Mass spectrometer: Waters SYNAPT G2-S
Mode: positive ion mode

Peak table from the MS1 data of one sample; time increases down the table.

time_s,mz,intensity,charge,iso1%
565,162.113,3.6e2,-,-
565,182.079,2.9e2,-,-
565,446.713,1.9e2,-,-
570,385.291,1.8e3,-,-
570,429.318,1.6e3,-,-
570,407.276,9.2e2,-,-
570,252.876,5.9e2,-,-
570,398.240,5.2e2,-,-
570,104.071,4.7e2,-,-
570,449.197,4.5e2,-,-
570,229.154,4.5e2,-,-
570,313.215,4.5e2,-,-
570,136.076,3.9e2,-,-
570,441.296,3.7e2,-,-
570,362.763,3.5e2,-,-
570,310.200,3.4e2,-,-
570,133.077,2.9e2,-,-
570,457.268,2.8e2,-,-
570,401.140,2.4e2,-,-
574,403.244,2.8e3,-,-
574,351.251,1.9e3,-,-
574,114.066,1.7e3,-,-
574,166.084,1.5e3,-,-
574,337.104,8.4e2,-,-
574,300.787,7.9e2,-,-
574,664.515,7.2e2,-,-
574,220.111,6.8e2,-,-
574,332.330,5.7e2,-,-
574,445.166,5.5e2,-,-
574,136.049,5.3e2,-,-
574,577.244,4.9e2,-,-
574,533.217,4.3e2,-,-
574,365.105,4.3e2,-,-
574,257.955,3.3e2,-,-
574,185.889,2.9e2,-,-
577,200.863,1.9e3,-,-
577,360.243,1.1e3,-,-
577,236.167,9.2e2,-,-
577,232.810,7.1e2,-,-
577,303.104,4.4e2,-,-
577,231.121,4.2e2,-,-
577,141.066,4.1e2,-,-
577,462.686,3.8e2,-,-
577,419.276,3.8e2,-,-
577,350.251,3.6e2,-,-
577,320.864,3.4e2,-,-
577,242.847,3.2e2,-,-
577,194.128,3.1e2,-,-
582,531.384,2.2e3,-,-
582,684.200,1.8e3,1,60
582,339.248,1.1e3,-,-
582,185.115,1.1e3,-,-
582,327.228,9.9e2,-,-
582,241.177,7.9e2,-,-
582,271.188,7.8e2,-,-
582,712.228,5.8e2,-,-
582,239.088,5.5e2,-,-
582,149.083,5.5e2,-,-
582,215.089,4.4e2,-,-
582,187.145,3.9e2,-,-
582,199.096,3.3e2,-,-
582,100.076,2.6e2,-,-
582,122.072,2.5e2,-,-
582,357.112,2.1e2,-,-
585,443.333,3.0e3,-,-
585,705.129,1.9e3,1,65
585,265.252,1.4e3,-,-
585,216.837,1.3e3,-,-
585,383.273,7.0e2,-,-
585,316.762,6.2e2,-,-
585,158.155,5.4e2,-,-
585,713.231,5.3e2,-,-
585,207.110,4.9e2,-,-
585,489.192,4.8e2,-,-
585,121.040,3.9e2,-,-
585,151.097,3.8e2,-,-
585,376.216,3.7e2,-,-
585,285.130,3.7e2,-,-
585,274.097,3.3e2,-,-
585,488.783,2.5e2,-,-
590,184.889,2.3e3,-,-
590,250.177,2.1e3,-,-
590,171.149,1.9e3,-,-
590,427.302,1.4e3,-,-
590,284.813,8.8e2,-,-
590,384.748,5.6e2,-,-
590,160.097,5.3e2,-,-
590,240.003,4.7e2,-,-
590,378.735,3.3e2,-,-
590,399.249,2.7e2,-,-
590,218.835,2.4e2,-,-
590,191.105,2.0e2,-,-
594,361.146,1.6e3,-,-
594,187.126,1.5e3,-,-
594,301.075,1.3e3,-,-
594,201.073,9.7e2,-,-
594,383.278,7.6e2,-,-
594,421.146,6.4e2,-,-
594,331.209,6.2e2,-,-
594,229.068,6.1e2,-,-
594,471.329,4.9e2,-,-
594,151.123,4.4e2,-,-
594,132.078,4.4e2,-,-
594,206.876,3.3e2,-,-
594,621.273,3.1e2,-,-
594,401.145,3.1e2,-,-
594,182.190,2.4e2,-,-
594,420.799,2.4e2,-,-
598,171.100,1.6e3,-,-
598,368.776,8.2e2,-,-
598,136.022,5.5e2,-,-
598,382.319,4.6e2,-,-
598,336.837,4.6e2,-,-
598,255.121,4.1e2,-,-
598,549.193,2.5e2,-,-
598,734.806,2.1e2,-,-
602,501.376,1.4e3,-,-
602,352.807,8.0e2,-,-
602,315.177,6.8e2,-,-
602,247.166,4.9e2,-,-
602,107.061,4.1e2,-,-
602,190.097,4.1e2,-,-
602,402.356,3.2e2,-,-
602,251.125,2.8e2,-,-
602,332.736,2.5e2,-,-
602,304.298,2.4e2,-,-
605,289.123,1.4e3,-,-
605,377.208,9.4e2,-,-
605,245.099,9.1e2,-,-
605,268.850,7.3e2,-,-
605,148.112,5.6e2,-,-
605,441.318,4.3e2,-,-
605,572.737,3.0e2,-,-
605,421.317,3.0e2,-,-
605,163.123,2.9e2,-,-
605,273.133,2.9e2,-,-
605,349.183,2.8e2,-,-
605,505.163,2.0e2,-,-
610,261.109,1.2e3,-,-
610,354.282,5.4e2,-,-
610,187.095,4.5e2,-,-
610,166.109,4.2e2,-,-
610,168.113,3.8e2,-,-
610,609.260,3.5e2,-,-
610,262.180,3.4e2,-,-
610,707.122,3.3e2,-,-
610,639.256,3.1e2,-,-
610,192.149,2.6e2,-,-
610,221.115,2.3e2,-,-
610,640.728,2.1e2,-,-
614,284.294,2.4e3,-,-
614,273.094,2.2e3,-,-
614,199.181,1.2e3,-,-
614,122.097,1.2e3,-,-
614,311.126,1.1e3,-,-
614,465.171,4.3e2,-,-
614,193.132,4.2e2,-,-
614,509.194,3.4e2,-,-
614,391.154,3.0e2,-,-
614,308.206,2.9e2,-,-
614,342.848,2.5e2,-,-
614,566.884,2.3e2,-,-
618,174.127,1.5e3,-,-
618,383.312,8.5e2,-,-
618,327.098,7.6e2,-,-
618,427.337,6.0e2,-,-
618,222.850,4.6e2,-,-
618,216.128,4.6e2,-,-
618,136.087,4.6e2,-,-
618,234.894,4.3e2,-,-
618,289.154,4.3e2,-,-
618,227.126,3.8e2,-,-
618,221.163,3.1e2,-,-
618,164.107,2.6e2,-,-
622,224.029,6.2e2,-,-
622,341.267,4.8e2,-,-
622,342.860,4.3e2,-,-
622,302.078,3.7e2,-,-
622,190.134,3.6e2,-,-
622,305.155,3.3e2,-,-
622,192.113,3.2e2,-,-
622,682.788,3.2e2,-,-
622,401.138,3.1e2,-,-
626,243.120,8.8e2,-,-
626,261.131,7.9e2,-,-
626,167.080,3.6e2,-,-
626,558.094,2.8e2,-,-
626,209.140,2.6e2,-,-
626,178.097,2.6e2,-,-
630,215.125,2.4e3,-,-
630,315.177,6.3e2,-,-
630,333.151,4.3e2,-,-
630,167.118,3.8e2,-,-
630,174.103,3.4e2,-,-
630,556.772,3.3e2,-,-
630,593.222,2.8e2,-,-
630,258.140,2.6e2,-,-
630,818.766,2.4e2,-,-
630,204.124,1.9e2,-,-
633,514.874,4.8e2,-,-
633,294.938,4.2e2,-,-
633,172.097,3.4e2,-,-
633,362.149,3.3e2,-,-
633,172.111,3.1e2,-,-
638,413.265,3.1e3,1,35
638,546.815,4.1e2,-,-
638,175.098,2.9e2,-,-
638,199.097,2.9e2,-,-
638,181.096,2.4e2,-,-
638,313.212,2.3e2,-,-
638,498.900,1.7e2,-,-
641,397.328,9.9e2,-,-
641,144.081,4.6e2,-,-
641,241.176,3.4e2,-,-
641,161.108,3.3e2,-,-
641,505.166,3.0e2,-,-
641,370.868,2.6e2,-,-
641,398.242,2.5e2,-,-
646,352.101,3.9e2,-,-
646,598.840,3.5e2,-,-
650,317.120,2.3e3,-,-
650,553.380,9.4e2,-,-
650,162.103,9.1e2,-,-
650,354.287,6.7e2,-,-
650,125.071,6.1e2,-,-
650,147.092,4.1e2,-,-
650,259.116,3.3e2,-,-
650,184.111,3.3e2,-,-
650,134.096,3.2e2,-,-
650,565.233,2.8e2,-,-
650,724.779,2.8e2,-,-
650,156.080,2.3e2,-,-
650,203.129,1.8e2,-,-
654,301.162,6.6e2,-,-
654,230.247,6.3e2,-,-
654,178.134,5.2e2,-,-
654,280.096,4.8e2,-,-
654,172.151,3.2e2,-,-
654,179.117,2.9e2,-,-
654,366.238,2.6e2,-,-
654,310.199,2.3e2,-,-
654,595.233,2.3e2,-,-
654,153.066,2.2e2,-,-
654,438.856,2.2e2,-,-
654,208.145,2.1e2,-,-
654,399.247,2.0e2,-,-
654,202.133,1.7e2,-,-
658,639.215,1.3e3,-,-
658,382.315,6.5e2,-,-
658,249.048,4.4e2,-,-
658,133.076,3.5e2,-,-
658,204.113,3.1e2,-,-
658,143.959,2.9e2,-,-
658,461.143,2.4e2,-,-
661,457.270,3.0e3,1,24
661,441.297,1.9e3,1,23
661,123.092,1.5e3,-,-
661,582.403,7.5e2,-,-
661,245.136,3.9e2,-,-
661,165.139,3.5e2,-,-
661,430.389,2.9e2,-,-
661,287.147,2.7e2,-,-
661,588.808,2.0e2,-,-
661,258.141,1.9e2,-,-
666,150.103,8.1e2,-,-
666,271.152,7.0e2,-,-
666,220.113,4.8e2,-,-
666,164.129,3.8e2,-,-
666,333.154,3.4e2,-,-
666,175.124,3.3e2,-,-
666,179.153,3.1e2,-,-
666,259.151,3.0e2,-,-
666,400.818,3.0e2,-,-
666,245.113,2.3e2,-,-
666,684.799,1.7e2,-,-
669,176.118,7.4e2,-,-
669,216.923,4.6e2,-,-
669,137.071,4.4e2,-,-
669,337.233,3.0e2,-,-
669,379.119,1.8e2,-,-
674,373.220,3.2e2,-,-
674,464.858,2.9e2,-,-
674,286.951,2.5e2,-,-
674,343.172,2.3e2,-,-
674,149.071,2.2e2,-,-
674,536.795,2.2e2,-,-
674,111.067,2.0e2,-,-
674,126.066,1.7e2,-,-
678,611.420,3.8e2,-,-
678,262.179,2.1e2,-,-
678,646.764,1.7e2,-,-
682,677.436,7.1e2,-,-
682,157.084,3.5e2,-,-
682,352.895,3.2e2,-,-
682,549.195,2.4e2,-,-
682,426.824,2.3e2,-,-
682,470.802,2.0e2,-,-
682,658.791,2.0e2,-,-
686,708.508,2.5e3,-,-
686,126.079,2.9e2,-,-
686,378.123,2.9e2,-,-
686,391.157,2.3e2,-,-
689,264.843,4.5e2,-,-
689,163.123,3.3e2,-,-
689,380.899,2.8e2,-,-
689,188.129,2.3e2,-,-
689,177.102,2.1e2,-,-
689,338.342,2.1e2,-,-
694,182.058,1.0e3,-,-
694,218.108,6.8e2,-,-
694,276.872,3.6e2,-,-
694,347.130,3.5e2,-,-
694,155.154,3.5e2,-,-
694,454.827,3.5e2,-,-
694,181.115,2.7e2,-,-
694,562.789,2.6e2,-,-
694,520.816,2.6e2,-,-
694,543.216,2.0e2,-,-
694,587.244,2.0e2,-,-
694,831.687,1.8e2,-,-
697,114.067,8.2e2,-,-
697,750.778,4.6e2,-,-
697,494.806,4.2e2,-,-
697,277.105,3.5e2,-,-
697,304.299,3.1e2,-,-
697,283.224,3.0e2,-,-
697,849.618,2.9e2,-,-
697,565.231,1.8e2,-,-
702,377.212,2.5e2,-,-
702,782.722,2.2e2,-,-
702,164.082,1.9e2,-,-
702,406.176,1.7e2,-,-
705,233.078,8.4e2,-,-
705,342.853,3.5e2,-,-
705,329.230,3.3e2,-,-
705,165.049,2.8e2,-,-
705,200.142,1.7e2,-,-
710,215.089,4.9e2,-,-
710,818.773,3.7e2,-,-
710,221.163,3.0e2,-,-
710,630.786,2.6e2,-,-
710,140.069,2.5e2,-,-
710,572.835,2.1e2,-,-
710,126.103,2.0e2,-,-
710,672.762,1.9e2,-,-
714,164.119,6.4e2,-,-
714,181.096,2.8e2,-,-
714,189.052,2.7e2,-,-
714,245.115,2.7e2,-,-
714,367.151,2.5e2,-,-
714,191.119,2.4e2,-,-
714,192.113,2.4e2,-,-
714,232.170,2.4e2,-,-
714,549.189,2.3e2,-,-
714,329.190,2.2e2,-,-
714,725.298,2.1e2,-,-
714,221.075,1.9e2,-,-
717,110.072,7.5e2,-,-
717,175.133,6.7e2,-,-
717,220.112,4.2e2,-,-
717,153.103,4.2e2,-,-
717,485.302,3.1e2,-,-
717,191.127,3.0e2,-,-
717,172.153,2.8e2,-,-
717,159.102,1.8e2,-,-
717,162.111,1.6e2,-,-
722,332.331,6.1e2,-,-
722,260.897,6.1e2,-,-
722,779.141,5.9e2,-,-
722,139.123,5.6e2,-,-
722,780.147,4.8e2,-,-
722,505.166,3.9e2,-,-
722,606.780,3.6e2,-,-
722,366.240,3.4e2,-,-
722,386.842,2.8e2,-,-
722,577.247,2.8e2,-,-
722,100.076,2.8e2,-,-
722,352.101,2.7e2,-,-
722,383.125,2.5e2,-,-
722,113.071,2.4e2,-,-
722,845.697,2.1e2,-,-
722,178.159,2.0e2,-,-
722,146.096,1.8e2,-,-
725,537.352,2.4e3,-,-
725,758.218,6.4e2,-,-
725,337.104,6.3e2,-,-
725,759.219,6.3e2,-,-
725,229.069,4.2e2,-,-
725,588.805,3.4e2,-,-
725,274.172,3.1e2,-,-
725,206.128,3.0e2,-,-
725,218.140,2.3e2,-,-
730,279.093,2.0e3,-,-
730,377.120,1.1e3,-,-
730,760.217,5.4e2,-,-
730,149.108,5.3e2,-,-
730,400.217,4.3e2,-,-
730,766.757,3.9e2,-,-
730,151.098,3.1e2,-,-
730,127.087,3.0e2,-,-
